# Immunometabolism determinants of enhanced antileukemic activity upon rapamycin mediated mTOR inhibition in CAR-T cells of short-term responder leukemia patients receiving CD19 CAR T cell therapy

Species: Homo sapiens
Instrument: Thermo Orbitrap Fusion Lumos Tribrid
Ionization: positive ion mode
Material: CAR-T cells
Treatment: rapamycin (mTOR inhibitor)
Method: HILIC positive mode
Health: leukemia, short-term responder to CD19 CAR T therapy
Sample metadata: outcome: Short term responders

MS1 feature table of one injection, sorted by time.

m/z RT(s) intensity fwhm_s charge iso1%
689.5589 79 9.5e5 5 1 33
198.0526 79 8.0e5 12 - -
239.1490 79 6.7e5 31 - -
156.1131 79 6.3e5 21 - -
339.1846 79 2.1e5 4 - -
725.5599 79 2.1e5 2 - -
139.9879 79 1.9e5 7 - -
101.1073 79 1.8e5 10 - -
262.2379 79 1.8e5 8 - -
218.2115 79 1.8e5 8 - -
205.1699 79 1.5e5 8 - -
253.1911 79 1.5e5 6 - -
255.2797 79 1.3e5 6 - -
219.1129 80 4.4e5 7 - -
266.9252 80 3.5e5 6 - -
268.9234 80 3.0e5 13 - -
402.3580 80 2.9e5 6 - -
431.3924 80 2.8e5 7 - -
330.3367 80 1.5e5 7 - -
228.2687 80 1.4e5 3 - -
195.1170 80 1.2e5 4 - -
97.0760 80 9.3e5 8 - -
428.3737 80 1.7e5 3 - -
146.1176 80 1.7e5 7 - -
157.9746 80 1.4e5 10 - -
94.0651 80 1.3e5 7 - -
281.9939 80 1.2e5 35 - -
211.1441 80 1.2e5 4 - -
288.2900 81 8.8e5 6 1 18
138.0913 81 5.9e5 35 - -
115.0947 81 5.5e5 14 - -
106.0862 81 3.5e5 34 - -
190.1438 81 2.5e5 8 - -
109.0760 81 2.0e5 11 - -
239.1061 81 1.7e5 38 - -
358.2436 81 1.3e5 8 - -
123.9643 82 5.3e5 4 - -
172.1332 82 5.1e5 8 - -
415.3420 82 4.4e5 6 - -
191.1543 82 3.0e5 18 - -
202.0863 82 2.0e5 7 - -
86.0600 82 1.2e5 28 - -
126.1107 83 4.3e5 10 - -
128.1070 83 2.0e5 16 - -
450.3790 83 2.0e5 6 - -
174.1489 83 1.5e5 5 - -
455.3343 83 1.4e5 5 - -
156.1383 83 2.5e5 17 - -
531.4078 83 1.8e5 3 - -
139.0502 83 1.3e5 49 - -
103.9553 84 1.3e6 5 - -
97.0760 84 8.3e5 8 - -
74.0600 84 4.8e5 28 - -
111.0917 84 3.8e5 12 - -
570.4571 84 1.6e5 14 - -
101.0710 84 1.5e5 3 - -
114.0662 84 1.3e5 4 - -
387.3105 84 1.2e5 5 - -
123.9643 85 8.2e5 7 - -
144.9863 85 6.4e5 5 - -
144.9889 85 5.3e5 20 - -
413.2536 85 1.8e5 6 - -
199.1804 86 1.8e5 13 - -
526.4313 86 2.0e5 20 - -
454.4256 87 4.6e5 9 1 32
628.1946 87 2.0e5 59 - -
172.0968 87 1.7e5 19 - -
614.4837 87 1.4e5 7 - -
318.1912 87 1.3e5 7 - -
123.0551 88 4.6e5 2 - -
426.3947 89 2.2e5 5 - -
81.0170 90 4.4e5 10 - -
127.1230 90 1.5e5 22 - -
658.5096 90 1.3e5 5 - -
548.3276 90 1.3e5 16 - -
352.3210 91 2.9e5 36 - -
146.9733 91 1.7e5 7 - -
104.0575 91 1.3e5 5 - -
139.1230 92 8.8e5 28 - -
292.2272 92 1.4e5 10 - -
105.9535 93 7.6e5 21 - -
121.0841 93 6.6e5 6 - -
81.0447 93 6.6e5 4 - -
145.9792 93 4.2e5 19 - -
97.0760 93 6.9e5 11 - -
496.4206 93 1.2e5 21 - -
125.0903 94 2.2e5 21 - -
193.0064 94 1.5e5 24 - -
371.1012 94 6.2e5 336 - -
355.0699 94 5.0e5 92 - -
680.4799 94 3.4e5 227 1 55
119.0855 94 1.8e5 39 - -
807.5645 94 1.8e5 12 - -
805.5481 94 1.6e5 14 - -
270.2428 94 1.3e5 34 - -
663.4536 95 1.2e6 344 1 48
279.0934 95 2.8e5 339 - -
482.4049 95 2.3e5 27 - -
123.1168 95 2.0e5 26 - -
310.9186 95 1.5e5 19 - -
